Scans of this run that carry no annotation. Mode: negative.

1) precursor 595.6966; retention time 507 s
[85.025, 25]|[100.039, 25]|[101.031, 25]|[113.026, 50]|[119.031, 25]|[125.021, 25]|[161.049, 100]|[179.059, 100]|[216.927, 75]|[221.061, 50]|[251.081, 25]|[254.082, 25]|[263.075, 25]|[296.885, 25]|[296.905, 25]|[304.053, 25]|[314.915, 50]|[323.096, 50]|[341.106, 50]|[434.130, 25]|[467.126, 25]|[485.126, 25]

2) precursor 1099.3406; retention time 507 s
[176.937, 50]|[341.090, 50]|[989.306, 50]|[989.337, 50]|[989.359, 50]|[989.376, 100]|[1081.288, 50]

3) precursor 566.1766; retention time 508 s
[59.013, 13]|[78.958, 8]|[89.020, 8]|[96.970, 13]|[113.020, 8]|[119.038, 13]|[125.026, 8]|[161.042, 13]|[176.939, 8]|[179.061, 23]|[198.909, 8]|[221.063, 13]|[241.016, 13]|[242.011, 8]|[263.077, 8]|[280.916, 8]|[305.091, 8]|[323.023, 73]|[323.056, 12]|[323.104, 8]|[324.026, 100]|[325.018, 21]

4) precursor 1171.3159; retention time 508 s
[179.059, 5]|[323.015, 5]|[804.922, 5]|[988.016, 5]|[1073.052, 5]|[1073.098, 5]|[1073.259, 5]|[1111.128, 5]|[1123.009, 5]|[1150.315, 5]|[1167.636, 5]|[1171.302, 100]

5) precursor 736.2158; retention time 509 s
[78.958, 15]|[96.972, 100]|[161.037, 6]|[161.049, 10]|[179.057, 10]|[194.946, 19]|[263.070, 6]|[272.006, 10]|[280.006, 6]|[280.036, 56]|[334.878, 6]|[339.093, 6]|[341.096, 15]|[370.053, 6]|[378.012, 6]|[379.010, 6]|[383.110, 6]|[455.058, 6]|[485.145, 10]|[596.182, 10]|[629.178, 10]|[647.189, 19]

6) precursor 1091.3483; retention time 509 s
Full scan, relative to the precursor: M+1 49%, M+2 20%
[176.929, 3]|[280.031, 3]|[467.123, 4]|[485.129, 3]|[485.148, 3]|[485.172, 3]|[503.157, 5]|[629.175, 3]|[647.167, 3]|[647.203, 4]|[890.027, 3]|[908.089, 3]|[989.341, 6]|[1031.318, 64]|[1032.315, 6]|[1032.333, 6]|[1032.378, 5]|[1073.351, 36]|[1074.309, 5]|[1091.343, 100]

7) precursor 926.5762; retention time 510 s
[96.968, 5]|[176.935, 10]|[194.950, 15]|[280.032, 10]|[378.007, 5]|[463.090, 3]|[543.065, 8]|[561.048, 3]|[561.085, 8]|[628.143, 5]|[646.156, 10]|[646.192, 3]|[726.117, 3]|[726.151, 5]|[744.095, 5]|[744.118, 10]|[744.156, 5]|[744.183, 3]|[829.169, 5]|[829.226, 10]|[829.258, 8]|[926.572, 100]

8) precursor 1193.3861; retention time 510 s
[194.938, 1]|[194.950, 1]|[646.617, 1]|[926.512, 1]|[926.538, 2]|[926.568, 6]|[926.615, 1]|[927.582, 1]|[1092.342, 4]|[1092.374, 2]|[1092.383, 1]|[1095.209, 1]|[1133.312, 1]|[1189.570, 1]|[1189.624, 2]|[1191.704, 1]|[1193.373, 100]

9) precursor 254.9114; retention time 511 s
[78.958, 77]|[138.929, 30]|[138.939, 20]|[156.939, 50]|[218.898, 100]|[236.904, 30]

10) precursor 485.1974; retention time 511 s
[89.024, 20]|[119.035, 7]|[143.038, 7]|[179.050, 7]|[198.913, 7]|[221.076, 13]|[485.198, 100]

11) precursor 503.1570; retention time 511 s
[179.063, 50]|[225.086, 50]|[288.105, 50]|[485.185, 100]|[485.201, 50]

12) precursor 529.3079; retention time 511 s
[96.968, 9]|[184.090, 9]|[201.085, 9]|[346.049, 17]|[346.060, 9]|[408.110, 9]|[485.185, 9]|[486.266, 9]|[529.312, 100]

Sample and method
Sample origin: Homo sapiens
Mass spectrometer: ABI Sciex 6600 TripleTOF
Preparation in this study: Cells washed with PBS, extracted with cold methanol/acetonitrile (1:1), dried, redissolved in acetonitrile/water; HILIC (BEH Amide) with ammonium acetate/hydroxide and acetonitrile gradient; AB Sciex 6600 TripleTOF, positive and negative modes.
Genotype: wild type
Strain: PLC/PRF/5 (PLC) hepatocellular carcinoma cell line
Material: Cultured cells
This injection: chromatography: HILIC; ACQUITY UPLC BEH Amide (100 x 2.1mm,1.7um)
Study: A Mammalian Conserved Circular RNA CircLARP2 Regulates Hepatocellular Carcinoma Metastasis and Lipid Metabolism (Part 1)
